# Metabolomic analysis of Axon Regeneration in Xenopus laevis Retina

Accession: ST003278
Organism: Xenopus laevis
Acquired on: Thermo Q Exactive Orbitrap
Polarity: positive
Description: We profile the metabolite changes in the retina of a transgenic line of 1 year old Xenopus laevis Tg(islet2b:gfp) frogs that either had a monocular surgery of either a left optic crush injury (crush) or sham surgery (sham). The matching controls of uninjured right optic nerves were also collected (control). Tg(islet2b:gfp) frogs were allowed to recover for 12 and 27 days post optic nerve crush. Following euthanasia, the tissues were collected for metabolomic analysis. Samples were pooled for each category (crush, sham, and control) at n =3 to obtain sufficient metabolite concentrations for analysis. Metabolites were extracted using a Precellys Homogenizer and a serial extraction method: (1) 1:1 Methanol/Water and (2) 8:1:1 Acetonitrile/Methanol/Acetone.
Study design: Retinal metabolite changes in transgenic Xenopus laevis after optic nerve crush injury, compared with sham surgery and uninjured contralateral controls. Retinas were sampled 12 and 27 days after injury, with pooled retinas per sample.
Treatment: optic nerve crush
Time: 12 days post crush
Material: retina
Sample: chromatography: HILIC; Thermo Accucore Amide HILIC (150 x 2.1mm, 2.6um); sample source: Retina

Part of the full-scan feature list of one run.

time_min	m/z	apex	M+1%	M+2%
1.02	277.0821	2.3e5	-	-
1.02	586.4510	2.3e5	-	-
1.02	210.0868	2.1e5	-	-
1.02	277.0999	2.1e5	-	-
1.02	281.1098	2.0e5	-	-
1.02	352.3200	2.0e5	-	-
1.02	269.1101	2.0e5	-	-
1.02	210.1331	1.8e5	-	-
1.02	236.1123	1.8e5	-	-
1.02	572.4355	1.8e5	-	-
1.02	466.4091	1.7e5	-	-
1.02	884.5412	1.7e5	55	-
1.02	658.5084	1.7e5	-	-
1.02	165.0477	1.7e5	-	-
1.02	130.0861	1.6e5	-	-
1.02	204.0587	1.6e5	-	-
1.02	496.4194	1.6e5	-	-
1.02	189.0477	1.6e5	-	-
1.02	393.3099	1.6e5	-	-
1.02	594.3984	1.6e5	-	-
1.02	135.0802	1.5e5	-	-
1.02	366.2026	1.5e5	-	-
1.02	189.1018	1.5e5	-	-
1.02	231.1123	1.5e5	-	-
1.02	209.0738	1.5e5	-	-
1.02	549.3027	1.4e5	-	-
1.02	230.0588	1.4e5	-	-
1.02	119.0855	1.4e5	-	-
1.02	514.3152	1.4e5	-	-
1.02	203.0633	1.4e5	-	-
1.02	317.1310	1.3e5	-	-
1.02	172.1328	1.3e5	-	-
1.02	434.3113	1.3e5	-	-
1.02	378.3567	1.3e5	-	-
1.02	540.4457	1.3e5	-	-
1.02	361.2341	1.2e5	-	-
1.02	325.2366	1.2e5	-	-
1.02	163.0319	1.2e5	-	-
1.02	250.1180	1.1e5	-	-
1.02	335.2570	1.0e5	-	-
